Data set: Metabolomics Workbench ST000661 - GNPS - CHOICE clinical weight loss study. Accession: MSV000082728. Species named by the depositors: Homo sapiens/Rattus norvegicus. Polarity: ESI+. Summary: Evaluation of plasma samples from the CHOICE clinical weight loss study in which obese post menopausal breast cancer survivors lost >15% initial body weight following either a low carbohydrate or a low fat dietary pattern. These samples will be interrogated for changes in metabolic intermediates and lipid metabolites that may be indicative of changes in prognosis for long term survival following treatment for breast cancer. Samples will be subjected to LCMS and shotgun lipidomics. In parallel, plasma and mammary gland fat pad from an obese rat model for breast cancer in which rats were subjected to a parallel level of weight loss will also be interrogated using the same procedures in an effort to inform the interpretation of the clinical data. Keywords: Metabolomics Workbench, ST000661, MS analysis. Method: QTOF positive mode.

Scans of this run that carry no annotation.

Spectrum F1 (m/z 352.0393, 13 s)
LARGE (above 33% of base peak): 232.982, 293.006 | MEDIUM (8-33%): 146.873, 148.889 | SMALL (below 8%): 148.901, 310.973, 311.017

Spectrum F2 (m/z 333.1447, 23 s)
LARGE (above 33% of base peak): 96.925, 136.940, 168.950, 241.098, 255.116, 273.105, 274.966, 283.108, 301.118, 315.143 | MEDIUM (8-33%): 80.948, 98.917, 114.895, 135.000, 155.053, 217.079, 220.906, 231.110, 234.923, 243.112, 251.138, 256.075, 272.122 | SMALL (below 8%): 172.094, 186.079, 191.083, 269.127, 315.099

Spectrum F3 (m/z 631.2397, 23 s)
LARGE (above 33% of base peak): 138.937, 284.971, 286.965, 299.137, 302.944, 450.977, 466.953, 513.209, 548.950, 631.236 | MEDIUM (8-33%): 114.896, 136.939, 202.970, 204.968, 218.942, 220.940, 292.880, 300.944, 368.864, 448.973, 450.932, 465.949, 466.978, 467.051, 530.978, 532.814, 549.022, 613.229

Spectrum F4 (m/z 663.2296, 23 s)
LARGE (above 33% of base peak): 136.939, 138.937, 218.943, 220.942, 300.948, 302.946, 316.920, 318.918, 466.949, 480.931, 482.924, 498.901, 562.932, 564.929, 580.903 | MEDIUM (8-33%): 234.918, 236.916, 284.976, 382.950, 384.955, 398.925, 400.921, 416.893, 464.948, 466.784, 563.906, 564.765, 564.887

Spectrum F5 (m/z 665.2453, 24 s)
LARGE (above 33% of base peak): 566.929, 665.246 | MEDIUM (8-33%): 136.938, 138.939, 220.939, 294.871, 302.948, 315.091, 315.133, 316.922, 318.916, 333.119, 443.142, 511.189, 529.220, 566.771, 587.211, 647.235 | SMALL (below 8%): 112.894, 188.067, 218.944, 234.916, 292.880, 300.943, 484.947, 500.897, 564.948, 566.968

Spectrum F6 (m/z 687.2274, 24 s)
LARGE (above 33% of base peak): 292.873, 294.871, 310.845, 332.900, 392.907, 490.828, 588.803 | MEDIUM (8-33%): 112.896, 114.896, 136.939, 212.973, 234.917, 308.854, 310.948, 316.930, 392.847, 392.955, 408.926, 490.812, 490.857, 490.886, 490.943, 490.976, 586.812, 588.839, 588.883, 588.910, 589.002

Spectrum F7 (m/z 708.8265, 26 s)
LARGE (above 33% of base peak): 234.916, 316.919, 332.894, 414.898, 512.873, 610.852, 708.828 | MEDIUM (8-33%): 136.940, 218.941, 430.870, 528.847

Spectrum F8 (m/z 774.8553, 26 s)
LARGE (above 33% of base peak): 316.920, 496.899, 578.903, 594.875, 676.879, 774.854 | MEDIUM (8-33%): 136.939, 218.943, 234.917, 300.945, 332.894, 398.921, 414.902, 480.928, 512.875 | SMALL (below 8%): 382.944, 480.751, 480.979, 528.849, 578.967, 610.853, 676.921, 692.849

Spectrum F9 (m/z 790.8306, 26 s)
LARGE (above 33% of base peak): 234.917, 316.920, 332.893, 414.898, 496.902, 512.873, 594.877, 610.847, 692.851, 790.828 | MEDIUM (8-33%): 136.940, 218.943, 300.948, 398.923 | SMALL (below 8%): 430.871, 626.825

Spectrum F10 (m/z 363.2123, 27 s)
LARGE (above 33% of base peak): 136.978, 166.950, 346.009 | MEDIUM (8-33%): 121.065, 136.940, 138.938, 138.975, 180.965, 182.964, 234.917, 258.026, 264.933, 265.057, 280.112, 281.147, 302.022, 318.946 | SMALL (below 8%): 121.081, 135.081, 136.952, 143.971, 163.112, 264.947

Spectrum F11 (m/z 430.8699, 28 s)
LARGE (above 33% of base peak): 136.940, 234.916, 332.894 | MEDIUM (8-33%): 430.871

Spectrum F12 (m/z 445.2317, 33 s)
LARGE (above 33% of base peak): 428.140, 445.236 | MEDIUM (8-33%): 59.064, 385.202, 428.163 | SMALL (below 8%): 321.073, 341.005, 377.260

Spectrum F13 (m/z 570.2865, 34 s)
LARGE (above 33% of base peak): 195.036, 570.289 | MEDIUM (8-33%): 116.969

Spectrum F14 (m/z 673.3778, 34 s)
LARGE (above 33% of base peak): 673.377 | MEDIUM (8-33%): 154.068, 298.126 | SMALL (below 8%): 188.104, 298.087, 376.261, 419.314, 671.221

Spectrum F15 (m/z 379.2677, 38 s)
LARGE (above 33% of base peak): 379.267 | MEDIUM (8-33%): 295.214, 303.189 | SMALL (below 8%): 57.074, 149.022, 149.031, 154.930, 211.134, 214.952, 221.134, 276.177, 294.207, 296.188, 305.196

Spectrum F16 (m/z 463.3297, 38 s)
LARGE (above 33% of base peak): 376.259, 463.328 | MEDIUM (8-33%): 195.035, 275.186, 292.203, 302.184, 376.281, 407.103, 430.089, 444.989, 446.122 | SMALL (below 8%): 209.129, 287.199, 351.034

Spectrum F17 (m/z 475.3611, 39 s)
LARGE (above 33% of base peak): 376.259, 475.366 | MEDIUM (8-33%): 100.112, 415.206 | SMALL (below 8%): 59.062, 195.032, 293.180, 302.186, 375.062, 379.248

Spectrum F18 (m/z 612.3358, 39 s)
LARGE (above 33% of base peak): 195.035, 237.082 | SMALL (below 8%): 116.970, 414.205, 418.194, 566.170, 594.234

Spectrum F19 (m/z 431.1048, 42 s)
LARGE (above 33% of base peak): 431.106 | MEDIUM (8-33%): 116.967, 171.058, 195.036, 237.084, 342.075 | SMALL (below 8%): 125.072, 126.040, 169.044, 171.078, 209.128, 219.112, 261.053, 275.178, 292.198, 316.061, 348.954, 395.297

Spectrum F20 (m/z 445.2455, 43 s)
LARGE (above 33% of base peak): 445.246 | MEDIUM (8-33%): 59.065, 428.130 | SMALL (below 8%): 59.085, 195.037, 427.014, 428.165

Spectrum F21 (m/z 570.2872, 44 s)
LARGE (above 33% of base peak): 195.036, 570.288 | MEDIUM (8-33%): 116.969

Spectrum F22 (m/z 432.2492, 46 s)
LARGE (above 33% of base peak): 331.130, 387.199, 390.974, 432.252 | MEDIUM (8-33%): 116.967, 175.018, 195.034, 196.037, 237.083, 238.086, 391.158, 415.212 | SMALL (below 8%): 119.086, 172.065, 181.025, 275.068, 331.154, 391.180

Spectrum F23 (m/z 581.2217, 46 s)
LARGE (above 33% of base peak): 195.036, 581.225 | MEDIUM (8-33%): 116.968

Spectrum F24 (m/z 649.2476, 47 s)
LARGE (above 33% of base peak): 299.142, 301.124, 326.128, 428.162, 590.227 | MEDIUM (8-33%): 319.122, 529.116, 631.150

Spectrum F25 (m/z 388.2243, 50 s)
LARGE (above 33% of base peak): 388.227 | MEDIUM (8-33%): 175.016, 315.133, 332.135, 371.192 | SMALL (below 8%): 72.083, 116.971, 129.071, 176.017, 214.955, 227.047, 313.114, 331.132, 371.210

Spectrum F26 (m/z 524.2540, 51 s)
LARGE (above 33% of base peak): 451.164 | MEDIUM (8-33%): 331.131, 387.194, 395.100, 433.151, 524.255 | SMALL (below 8%): 377.093, 507.222

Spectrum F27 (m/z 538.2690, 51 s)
LARGE (above 33% of base peak): 331.130, 451.164, 493.210, 538.270 | MEDIUM (8-33%): 377.086, 387.192, 395.104, 433.144 | SMALL (below 8%): 165.032, 175.016, 401.155

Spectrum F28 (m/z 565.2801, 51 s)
LARGE (above 33% of base peak): 371.055, 565.281 | MEDIUM (8-33%): 195.036, 329.008, 509.218 | SMALL (below 8%): 116.969, 268.948, 310.997

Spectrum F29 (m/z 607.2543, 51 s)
LARGE (above 33% of base peak): 590.225 | MEDIUM (8-33%): 534.177, 544.189, 607.253 | SMALL (below 8%): 313.123

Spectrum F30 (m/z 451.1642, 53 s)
LARGE (above 33% of base peak): 331.132, 395.102, 451.164 | MEDIUM (8-33%): 175.016, 377.091, 387.190, 433.152 | SMALL (below 8%): 165.031, 181.026, 275.069, 313.113, 339.037, 339.053, 390.979

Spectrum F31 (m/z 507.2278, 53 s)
LARGE (above 33% of base peak): 395.100, 405.940, 451.166 | MEDIUM (8-33%): 195.032, 227.044, 331.132, 354.928, 377.086, 387.190 | SMALL (below 8%): 321.027

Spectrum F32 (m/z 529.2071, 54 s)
LARGE (above 33% of base peak): 473.148 | MEDIUM (8-33%): 409.177, 529.204

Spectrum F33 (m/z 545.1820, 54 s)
LARGE (above 33% of base peak): 489.121, 545.179 | MEDIUM (8-33%): 425.151

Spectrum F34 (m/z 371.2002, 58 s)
LARGE (above 33% of base peak): 116.968, 195.036, 315.136, 371.196 | MEDIUM (8-33%): 175.016, 184.850, 268.947, 293.002, 310.998, 329.005 | SMALL (below 8%): 118.984, 134.977, 192.899, 311.014, 353.047

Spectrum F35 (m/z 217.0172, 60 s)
LARGE (above 33% of base peak): 217.016 | MEDIUM (8-33%): 98.978, 158.013

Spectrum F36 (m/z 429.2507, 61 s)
LARGE (above 33% of base peak): 195.035, 371.051, 429.253 | MEDIUM (8-33%): 59.063, 116.967, 193.020 | SMALL (below 8%): 152.990, 308.952

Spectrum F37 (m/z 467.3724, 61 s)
LARGE (above 33% of base peak): 351.096, 394.089, 403.361, 407.163, 413.348, 431.358, 449.361, 450.148 | MEDIUM (8-33%): 116.966, 195.037, 305.208, 337.020, 389.336, 449.017, 450.114, 467.377 | SMALL (below 8%): 289.212, 291.228, 393.084

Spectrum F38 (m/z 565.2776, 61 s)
LARGE (above 33% of base peak): 371.053 | MEDIUM (8-33%): 195.036, 329.006 | SMALL (below 8%): 116.968, 268.948, 310.996, 565.276

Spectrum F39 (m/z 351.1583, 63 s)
LARGE (above 33% of base peak): 193.063, 277.087 | MEDIUM (8-33%): 202.078, 232.981, 233.056, 259.076 | SMALL (below 8%): 133.027, 165.072, 221.098, 231.082, 351.158

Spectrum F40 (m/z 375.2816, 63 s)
LARGE (above 33% of base peak): 314.987 | MEDIUM (8-33%): 216.952, 232.979, 292.940, 293.018 | SMALL (below 8%): 146.872, 189.072

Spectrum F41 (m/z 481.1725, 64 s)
LARGE (above 33% of base peak): 425.115, 481.175 | MEDIUM (8-33%): 195.039, 313.122 | SMALL (below 8%): 113.004

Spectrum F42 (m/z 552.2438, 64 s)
LARGE (above 33% of base peak): 195.036, 358.216 | MEDIUM (8-33%): 116.968, 552.245

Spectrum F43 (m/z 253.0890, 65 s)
LARGE (above 33% of base peak): 116.968, 195.035 | MEDIUM (8-33%): 59.064 | SMALL (below 8%): 114.953, 134.978, 152.994, 253.089

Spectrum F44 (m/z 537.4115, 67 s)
LARGE (above 33% of base peak): 259.066, 478.105, 479.205, 501.401, 519.400, 537.409 | MEDIUM (8-33%): 139.113, 184.072, 195.034, 371.045, 477.200, 477.296, 481.171, 502.395, 504.104 | SMALL (below 8%): 195.057

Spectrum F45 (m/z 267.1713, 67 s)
LARGE (above 33% of base peak): 98.985, 155.047, 267.168 | MEDIUM (8-33%): 80.976, 211.110 | SMALL (below 8%): 179.090

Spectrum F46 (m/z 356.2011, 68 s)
LARGE (above 33% of base peak): 356.200 | MEDIUM (8-33%): 227.041, 283.110, 315.159, 339.171 | SMALL (below 8%): 58.066, 58.079, 128.063, 203.103, 226.071, 256.970, 296.126, 298.141, 314.977, 339.181

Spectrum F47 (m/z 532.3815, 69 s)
LARGE (above 33% of base peak): 473.207, 476.242, 532.379 | MEDIUM (8-33%): 86.102, 104.110, 162.960, 293.179, 338.280, 417.183, 459.087, 515.355 | SMALL (below 8%): 133.086, 162.950, 235.128, 403.226, 476.268

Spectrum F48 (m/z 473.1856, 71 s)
LARGE (above 33% of base peak): 195.036 | MEDIUM (8-33%): 116.968, 279.093, 390.979 | SMALL (below 8%): 214.965

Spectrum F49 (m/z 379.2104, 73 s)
LARGE (above 33% of base peak): 149.023, 256.969 | MEDIUM (8-33%): 101.065, 113.135, 195.036, 214.953, 249.073 | SMALL (below 8%): 57.075, 116.972, 121.032, 196.937, 232.966, 236.144, 256.999, 258.963, 288.997, 296.964, 379.210

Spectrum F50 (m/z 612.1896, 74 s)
LARGE (above 33% of base peak): 595.162, 612.190 | MEDIUM (8-33%): 279.115, 539.096 | SMALL (below 8%): 215.142, 223.051, 271.210, 335.180, 539.125

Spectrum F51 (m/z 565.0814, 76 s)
LARGE (above 33% of base peak): 195.035, 371.055 | MEDIUM (8-33%): 329.006, 565.081 | SMALL (below 8%): 116.968, 268.948, 310.996, 353.044
